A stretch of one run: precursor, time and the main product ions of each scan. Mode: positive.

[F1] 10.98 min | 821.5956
VS (>70%): 821.5923. W (<10%): 226.9524 362.9227 413.2666 429.2462 430.2486 431.2312 432.3546 819.5164.

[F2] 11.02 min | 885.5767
VS (>70%): 495.2994. S (30-70%): 413.2652 496.3015. M (10-30%): 414.2682 497.3060. W (<10%): 226.9536 301.1431 414.3414 430.9162 493.3845 821.5941 885.5720.

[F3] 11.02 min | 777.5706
VS (>70%): 777.5715. M (10-30%): 391.2825 413.2678. W (<10%): 226.9570 290.0856 301.1417 385.1781 385.2503 389.3462 392.2834 393.2998 414.2809 416.2758 425.2887 541.3119 684.7566 775.4041.

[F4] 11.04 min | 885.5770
VS (>70%): 495.2993. S (30-70%): 413.2658 496.3037. M (10-30%): 414.2676. W (<10%): 188.0925 189.0182 226.9506 301.1391 302.1378 409.3398 415.2675 497.3062 610.7757 870.3583 883.5485 885.5790.

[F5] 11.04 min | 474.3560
VS (>70%): 409.3288 474.3561. M (10-30%): 172.1145 410.3284 472.1100 472.3426. W (<10%): 174.1115 249.0660 305.1430 361.1961 431.3083 471.3097 472.3063.

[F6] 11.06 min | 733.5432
VS (>70%): 733.5419. W (<10%): 151.1514 185.9875 300.8853 391.2814 392.2878 393.2813 413.2031 670.5245 691.6072 731.4982.

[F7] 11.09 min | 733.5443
VS (>70%): 733.5424. M (10-30%): 391.2782. W (<10%): 300.8832 392.2813 393.2913 394.2929 413.2685 635.5469 643.7702 731.5421.

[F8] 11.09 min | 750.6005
VS (>70%): 413.2677. S (30-70%): 414.2705. M (10-30%): 301.1413. W (<10%): 189.0167 226.9477 360.3219 391.2808 409.3289 410.3341 415.2769 709.3757 711.3802.

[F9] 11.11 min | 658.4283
VS (>70%): 658.4278. M (10-30%): 225.0750 228.1357 246.1520 256.1313 270.1517 274.1428 292.1541 310.1646 374.1653 486.2788 598.4031 602.4573. W (<10%): 275.1429 426.2650 437.2167 489.3185 601.4390.

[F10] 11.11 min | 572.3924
VS (>70%): 572.3895. M (10-30%): 174.1236 202.1237 221.1236 248.1247 288.1270 400.2475 460.2703 513.3658. W (<10%): 214.1554 230.1230 317.1708 340.8827 401.2471 413.2534 458.8434 472.1219 512.3616.

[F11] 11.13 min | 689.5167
VS (>70%): 689.5139. M (10-30%): 184.0757 549.4877 686.4637. W (<10%): 153.8207 164.0054 211.2093 226.9523 239.2390 280.2604 413.2484 525.4847 550.4818 564.8916 619.4308 633.4321 687.4655.

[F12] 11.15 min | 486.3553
VS (>70%): 486.3544. M (10-30%): 374.2295. W (<10%): 262.1031 341.2513 478.7339 484.4794.

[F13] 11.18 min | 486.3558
VS (>70%): 486.3548. W (<10%): 158.9581 222.9123 226.9414 240.9187 262.1079 323.8712 374.2301 375.2236 391.8489.

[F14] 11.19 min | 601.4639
VS (>70%): 601.4620. W (<10%): 400.8877 450.8167 466.2164 598.3969 598.8994 599.3080 599.3535 599.4027 599.4528.

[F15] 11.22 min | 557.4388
VS (>70%): 557.4360. M (10-30%): 554.8692. W (<10%): 240.9216 244.8871 280.9134 308.9055 312.8762 330.8886 400.8450 444.8731 450.8201 466.8701 554.3753.

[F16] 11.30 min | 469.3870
VS (>70%): 469.3873. W (<10%): 116.0531 129.9862 172.1163 173.1168 265.9566 404.8265 467.3062.

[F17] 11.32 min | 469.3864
VS (>70%): 469.3863. M (10-30%): 172.1146. W (<10%): 116.0530 128.1445 129.9870 135.0980 173.1187 197.9865 252.9154 265.9642 286.0527 350.0766 457.9706 463.2283 466.3347 466.8217 467.2926.

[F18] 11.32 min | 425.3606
VS (>70%): 425.3582. M (10-30%): 308.9090. W (<10%): 222.9071 240.9165 244.8921 342.8421 360.8478 361.8468.

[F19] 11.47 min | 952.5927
VS (>70%): 884.6046. S (30-70%): 885.6118. M (10-30%): 523.3495 906.5938 952.5917. W (<10%): 267.0440 280.0485 342.8002 736.7293 886.4765 886.6099 887.5908 889.6110 909.5928 950.6536.

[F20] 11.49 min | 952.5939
VS (>70%): 884.6043. S (30-70%): 885.6068 952.5906. M (10-30%): 886.6193 887.6093 906.5799. W (<10%): 267.0325 543.8874 562.9368 592.4233 704.5364 722.5527 726.5084 884.7694 907.5889 908.6020 950.6096.

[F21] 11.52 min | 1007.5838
VS (>70%): 939.5922. S (30-70%): 940.5936 1007.5815. M (10-30%): 941.6019 942.6174. W (<10%): 647.2485 884.6013 937.5779 939.3929.

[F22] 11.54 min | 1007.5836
VS (>70%): 939.5966. S (30-70%): 940.5948. M (10-30%): 941.6093 1007.5880. W (<10%): 226.9543 500.8362 588.5413 594.4079 619.7687 758.1616 884.6002 938.5742 939.7419 942.6058 1005.7050.

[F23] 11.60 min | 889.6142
VS (>70%): 887.6018. S (30-70%): 885.6144. M (10-30%): 347.0965 886.6029 889.6016. W (<10%): 349.1052 563.7530 725.5409 751.5189 752.5293 753.5151 757.5359 780.7022 817.1381 886.3351 886.7635 887.4454 887.7753.

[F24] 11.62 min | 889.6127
VS (>70%): 887.6084. S (30-70%): 885.6073. M (10-30%): 347.0963 886.6157 889.6088. W (<10%): 275.7829 365.1045 475.1206 522.2892 563.4865 564.5089 725.5620 751.5021 768.8589 887.4933.

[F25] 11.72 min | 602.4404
VS (>70%): 225.0753 602.4435. S (30-70%): 207.0658 600.4215. M (10-30%): 129.9892 151.0739 152.0786 161.0708 173.0792 197.0776 321.1363 433.2589 488.3099 491.3185 494.2814 546.3990 600.5693 600.9120.

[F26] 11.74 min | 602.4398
VS (>70%): 602.4418. S (30-70%): 225.0739 493.2757 600.4229. M (10-30%): 158.9560 179.0716 197.9805 207.0659 321.1247 357.2199 433.2552 489.3222 490.3102 507.9055 545.3827 599.4247 599.5251 600.5869.

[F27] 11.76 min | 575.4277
VS (>70%): 575.4276. M (10-30%): 351.1711 463.3015 464.3073 573.3977 573.4293. W (<10%): 256.8916 301.2199 322.8688 323.8712 352.1844 371.1607 432.3692 458.8574 534.0281 536.0289 541.3717.

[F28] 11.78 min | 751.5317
VS (>70%): 709.3789. S (30-70%): 710.3834 711.3788 751.5275. M (10-30%): 469.2816 712.3859. W (<10%): 158.9661 495.2891 497.3102 558.2567 686.4216 693.3522 694.3499 707.7716 712.4667 713.4010 748.5513 749.5206.

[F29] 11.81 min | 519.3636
VS (>70%): 519.3657. M (10-30%): 270.3184 322.8640 385.1891 407.2449 517.3662. W (<10%): 298.3464 382.3024 516.3774.

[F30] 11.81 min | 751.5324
VS (>70%): 709.3818. S (30-70%): 710.3863 711.3795. M (10-30%): 712.3798 751.5291. W (<10%): 226.9509 469.2796 482.7836 495.2856 497.3058 523.3162 631.4124 693.3453 695.3608 705.6804 709.5834 713.3829 749.5383.

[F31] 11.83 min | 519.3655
VS (>70%): 519.3646. M (10-30%): 407.2398. W (<10%): 232.1304 262.8944 270.3300 293.9905 295.1124 298.3531 299.0626 362.8637 390.8491 408.2409 463.2411 501.1811 506.2400 516.3378 517.3726 517.4459.

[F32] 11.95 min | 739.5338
VS (>70%): 739.5314. M (10-30%): 483.2930 484.2913 497.3001 498.3132. W (<10%): 140.1443 226.9525 299.3442 313.2752 314.2790 447.3040 469.9167 500.3019 537.9274 575.5007 673.4053 674.7959.

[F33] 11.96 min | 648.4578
VS (>70%): 648.4619. M (10-30%): 299.2601 330.8977 353.1581 405.1781 535.3245 645.4976. W (<10%): 226.9467 350.2435 379.9133 395.2337 460.3351 466.8623 536.3296 537.3481 558.8010 624.9476 631.8071.

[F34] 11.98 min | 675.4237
VS (>70%): 675.4247. W (<10%): 95.0853 158.9627 172.1216 239.2374 240.2404 263.1312 265.9597 283.2775 419.1768 434.8126 526.7444 537.4876 538.4904 541.3615 570.7734 612.4924 671.5188.

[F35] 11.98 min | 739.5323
VS (>70%): 739.5328. M (10-30%): 483.2917 497.3065 675.4193. W (<10%): 158.9662 239.2388 313.2807 367.1929 430.9052 449.3506 577.4769 646.8116 660.2533 669.4455 676.4335 735.5356 736.5488 737.5162.

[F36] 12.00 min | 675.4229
VS (>70%): 675.4228. W (<10%): 125.1361 158.9601 239.2374 243.0938 293.1320 348.2490 370.2419 537.4961 538.5030 541.3414 542.3515 581.0629 612.4692 672.2672 672.5038 673.4748 673.5379.

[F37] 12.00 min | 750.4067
VS (>70%): 709.3803. S (30-70%): 710.3824 711.3787. M (10-30%): 712.3763. W (<10%): 115.0402 158.9612 226.9574 419.2911 422.7473 612.4465 612.4967 653.3260 672.2753 686.7592 693.3552 705.3637 713.4019 747.4968.

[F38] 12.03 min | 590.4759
VS (>70%): 590.4763. M (10-30%): 526.8221. W (<10%): 348.2452 366.2667 497.2687.

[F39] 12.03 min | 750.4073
VS (>70%): 709.3790. S (30-70%): 710.3850 711.3827. M (10-30%): 693.3351 712.3758. W (<10%): 612.4563 613.4631 631.4247 642.7278 653.2988 659.2469 680.4507 695.3388 713.3894 746.4721 747.5808 750.3964.

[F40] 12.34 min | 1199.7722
VS (>70%): 1199.7734. W (<10%): 208.9661 226.2654 226.9541 430.9022 717.7175 722.4700 725.2332 806.2014 901.5952 905.0836 1123.8461 1167.3290 1197.1925 1197.7484.

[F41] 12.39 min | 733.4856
VS (>70%): 733.4854. S (30-70%): 279.0850. M (10-30%): 297.0997 561.3488 618.3890 621.3623 622.3619 673.4606 730.5233 731.4802. W (<10%): 189.0854 207.0993 235.0999 251.0904 449.2106 674.4717 675.4691 731.6005.

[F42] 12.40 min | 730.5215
VS (>70%): 673.4740 730.5124. S (30-70%): 143.0883 269.0938 275.1364 279.0869 562.3450 618.3995 674.4674. M (10-30%): 157.0912 237.0740 261.0764 289.1484 449.2044 492.3343 593.4287 727.4666 727.5253.

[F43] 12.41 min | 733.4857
VS (>70%): 733.4847. S (30-70%): 279.0875 673.4668. M (10-30%): 163.1103 205.0871 207.1021 217.0846 233.0807 235.1027 280.0926 297.0963 561.3405 621.3563 674.4651 675.4655 731.5117 731.5245. W (<10%): 617.3960.

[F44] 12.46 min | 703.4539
VS (>70%): 703.4521. S (30-70%): 226.9511. M (10-30%): 158.9623 164.0040 184.0732 362.9225 430.9188 700.4980 701.4343 701.4892. W (<10%): 498.8951 537.4876 541.5596 550.5192 559.4748 566.8892 570.3823 699.9941.

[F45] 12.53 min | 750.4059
VS (>70%): 709.3793. S (30-70%): 710.3817 711.3804. M (10-30%): 695.3460 712.3804. W (<10%): 158.9616 460.8121 495.2870 516.7769 570.8450 663.2443 680.4210 693.3501 713.3815 733.0131 743.0023 747.4128 750.3982.

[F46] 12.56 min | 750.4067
VS (>70%): 709.3784. S (30-70%): 710.3854 711.3752. M (10-30%): 226.9534 712.3787. W (<10%): 120.9652 208.8883 522.2346 592.7495 612.4388 653.3078 656.4862 683.5176 693.3522 694.3544 695.3504 708.3813 748.4814.

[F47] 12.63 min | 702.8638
VS (>70%): 226.9517. S (30-70%): 158.9641. M (10-30%): 184.0754 362.9258 430.9104 566.8885. W (<10%): 90.9759 120.9659 159.9653 164.0086 227.9561 294.9384 415.2280 429.8168 498.8990 537.4803 700.4933.

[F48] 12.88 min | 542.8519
VS (>70%): 498.4919 507.4976. M (10-30%): 412.8340 428.8516 433.9323 464.8771 466.8184 467.8609 480.4800 489.4835 498.9934 507.6181 508.0003 508.5028 510.0058 516.5049. W (<10%): 443.0401 494.1107.

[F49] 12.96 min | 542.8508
VS (>70%): 498.4919 507.4963. M (10-30%): 410.8409 428.8536 446.8640 464.8600 489.4836 498.9917 500.4788 507.9943 510.4982 516.5025. W (<10%): 368.8793 465.8781 480.4869 508.4926 509.9796 518.9915.

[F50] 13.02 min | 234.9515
VS (>70%): 234.9514. S (30-70%): 168.9231 198.9323 213.9215 216.9392. M (10-30%): 152.9564 164.9282 167.9176 168.9708 169.9348 177.9071 191.9432 193.9500 194.9443 200.9458 201.9459 209.9493 212.9625.

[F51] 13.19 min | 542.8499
VS (>70%): 498.4941 507.4966. S (30-70%): 508.0014. M (10-30%): 95.0065 150.9727 368.8830 375.8088 420.8228 424.4778 428.8537 446.8626 464.8658 465.8756 480.4763 480.9886 498.9963 510.0000 516.4971.

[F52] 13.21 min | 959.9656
VS (>70%): 959.9659. W (<10%): 166.8003 451.4810 701.2694 732.0283 778.6885 799.2837 811.7686 902.0256.

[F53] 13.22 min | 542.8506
VS (>70%): 498.4918 507.4975. M (10-30%): 277.0126 428.8583 446.8568 464.8662 466.8863 480.4846 489.4844 498.9938 507.9985 509.9977. W (<10%): 379.7861 392.8314 433.8335 447.8571 456.4937 499.4932.

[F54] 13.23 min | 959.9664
VS (>70%): 959.9648. W (<10%): 386.4829 958.0140.

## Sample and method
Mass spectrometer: maXis
Method: C18 reversed-phase UPLC, maXis Q-TOF, positive ESI
Time: month 3 (visit 3)
Clinical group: chronic periodontitis
Dataset: Periodontitis
